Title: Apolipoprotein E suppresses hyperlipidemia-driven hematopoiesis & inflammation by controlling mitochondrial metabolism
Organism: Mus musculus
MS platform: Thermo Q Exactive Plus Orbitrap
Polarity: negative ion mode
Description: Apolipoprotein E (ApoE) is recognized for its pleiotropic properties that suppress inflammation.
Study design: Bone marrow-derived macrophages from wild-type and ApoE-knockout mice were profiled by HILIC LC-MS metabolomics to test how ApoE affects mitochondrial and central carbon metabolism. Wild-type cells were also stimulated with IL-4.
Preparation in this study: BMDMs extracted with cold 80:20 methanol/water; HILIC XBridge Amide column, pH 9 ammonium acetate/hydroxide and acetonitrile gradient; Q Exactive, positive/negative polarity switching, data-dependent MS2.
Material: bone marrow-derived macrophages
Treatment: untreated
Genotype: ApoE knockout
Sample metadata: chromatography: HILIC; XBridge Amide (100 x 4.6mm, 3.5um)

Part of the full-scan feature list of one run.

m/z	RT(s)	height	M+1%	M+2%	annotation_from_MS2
119.0171	692	4.1e6	5	6
89.0247	692	3.5e6	-	-
221.0307	692	2.5e6	5	-
141.0124	692	2.0e6	-	-
179.0383	694	6.2e6	4	3	C6H11O4S-
89.0247	700	4.0e6	-	-
60.0171	705	3.9e6	-	-
225.0994	709	1.6e6	9	-
307.1149	714	3.5e6	11	2
60.0171	717	3.6e6	-	-
173.0043	726	2.0e6	-	-
662.1044	729	1.3e6	25	6
128.0354	731	1.2e6	-	-	C5H6NO3-
323.0289	731	1.1e6	9	-
89.0247	733	5.0e6	-	-	C3H5O3-
173.0044	733	2.2e6	3	37
606.0754	733	1.2e6	19	5
60.0171	740	3.4e6	-	-
89.0247	743	5.0e6	-	-	C3H5O3-
96.9600	745	3.1e6	-	-
155.0018	747	8.8e6	-	-
208.9347	747	2.5e6	-	-
203.0562	747	1.4e6	-	-
133.0143	748	6.4e6	3	-
134.8948	750	3.3e6	-	-
613.1433	750	2.2e6	22	5
194.9276	754	7.6e7	0	9
216.9094	754	7.0e6	-	-
178.9633	754	4.6e6	2	4
195.9270	754	1.1e6	-	-
96.9600	755	1.1e8	0	4
78.9593	759	1.6e6	-	-
175.0248	761	6.4e7	13	2	Tricarballylic acid, C6H8O6 [M-H]-
157.0142	761	6.1e6	11	-
89.0247	761	4.8e6	-	-	C3H5O3-
225.0075	761	1.9e6	-	-
189.0406	762	2.5e7	7	1
210.0286	762	1.3e7	4	1
133.0144	762	7.7e6	4	2	Malic acid, C4H6O5 [M-H]-
60.0171	762	4.0e6	-	-
96.9694	762	2.6e6	-	-
232.0105	762	2.2e6	4	-
205.0354	762	1.4e6	8	-
131.0351	762	1.2e6	-	-
142.0203	766	2.9e6	-	-
223.0200	766	1.8e6	-	-
65.0145	766	1.1e6	-	-
128.0354	767	1.4e6	-	-	C5H6NO3-
112.0517	769	1.1e6	5	-
154.0276	771	1.3e6	-	-
173.0043	773	1.7e6	-	-
60.0171	776	3.5e6	-	-
89.0247	778	4.9e6	-	-
88.0407	778	2.3e6	-	-
156.9909	779	6.4e6	-	-
116.0718	788	1.8e6	-	-	C5H10NO2-
140.0120	790	1.7e7	-	-
222.0149	790	1.4e6	-	-
117.0194	790	1.1e6	4	-	C4H5O4-
88.0407	797	2.2e6	-	-
89.0247	799	5.1e6	-	-
60.0171	804	3.5e6	-	-
65.0145	805	1.1e6	-	-
130.0874	807	3.4e6	-	-	C6H12NO2-
191.0199	816	3.4e6	6	1	Citric acid, C6H8O7 [M-H]-
128.0354	821	1.3e6	-	-
60.0171	830	3.3e6	-	-
96.9696	832	1.8e6	-	-
88.0407	834	2.0e6	-	-
242.0800	834	1.9e6	7	-	C7H17NO6P-
142.0203	834	1.6e6	1	-
156.9910	841	6.2e6	-	-
89.0248	841	4.6e6	-	-
140.0120	842	2.1e6	-	-
89.0247	849	4.9e6	-	-
60.0172	849	3.0e6	-	-
425.0812	856	2.2e6	14	7
96.9697	865	1.9e6	-	-
60.0171	867	3.3e6	-	-
88.0407	879	1.8e6	-	-
505.9887	879	1.2e6	11	3
131.0827	882	1.5e6	5	-
173.1045	884	1.0e7	6	-	C6H14N4O2 [M-H]-
88.0407	886	1.9e6	-	-
156.9910	889	6.2e6	-	-
60.0171	889	3.3e6	-	-
65.0145	893	1.1e6	-	-
305.0689	898	6.0e6	22	-
611.1481	898	3.9e6	23	8
191.0199	898	2.3e6	-	-	Citric acid, C6H8O7 [M-H]-
145.0983	899	1.8e7	5	-
128.0354	899	1.3e6	-	-	C5H6NO3-
88.0407	903	1.8e6	-	-
128.0354	910	1.3e6	-	-
156.9910	916	5.7e6	-	-
89.0248	923	4.4e6	-	-
307.1513	927	1.2e6	11	2
116.0718	932	1.6e6	-	-	C5H10NO2-
89.0248	934	4.7e6	-	-
128.0354	934	1.3e6	-	-	C5H6NO3-
96.9697	935	1.9e6	-	-
173.0043	937	1.4e6	-	-
141.0170	946	2.2e7	-	-
156.9910	946	6.0e6	-	-
116.0718	949	1.6e6	-	-	C5H10NO2-
128.0354	951	1.3e6	-	-
60.0171	953	3.4e6	-	-
156.9910	958	6.0e6	-	-
128.0354	958	1.2e6	-	-
96.9697	960	1.8e6	-	-
141.0171	967	2.0e7	4	-
156.9910	968	5.9e6	-	-
96.9697	968	1.9e6	-	-
61.9883	981	1.1e6	-	-
60.0171	983	3.2e6	-	-
88.0407	984	1.7e6	-	-
130.0874	990	2.9e6	-	-	C6H12NO2-
116.0718	990	1.6e6	-	-	C5H10NO2-
61.9883	990	1.2e6	-	-
141.0170	991	1.8e7	-	-
156.9910	997	6.0e6	-	-
173.0043	997	1.2e6	-	-
88.0407	1015	1.7e6	-	-
89.0247	1027	4.9e6	-	-	C3H5O3-
89.0248	1034	4.8e6	-	-
88.0407	1052	1.6e6	-	-
89.0247	1059	4.9e6	-	-
61.9883	1059	1.7e6	-	-
88.0407	1059	1.6e6	-	-
173.0043	1063	1.4e6	-	-
119.0172	1064	1.7e6	-	-
96.9697	1068	2.0e6	-	-
60.0171	1075	3.0e6	-	-
89.0248	1079	4.9e6	-	-
60.0171	1079	3.2e6	-	-
88.0407	1079	1.5e6	-	-
96.9697	1084	1.8e6	-	-
61.9883	1093	1.6e6	-	-
156.9910	1094	6.1e6	-	-
60.0171	1094	3.1e6	-	-
141.0170	1108	1.5e7	-	-
60.0171	1114	3.3e6	-	-
89.0248	1117	5.7e6	-	-
96.9697	1121	2.2e6	-	-
88.0407	1126	1.4e6	-	-
156.9910	1128	6.4e6	-	-
130.0874	1128	2.7e6	-	-	C6H12NO2-
60.0171	1130	3.2e6	-	-
89.0247	1131	6.3e6	-	-
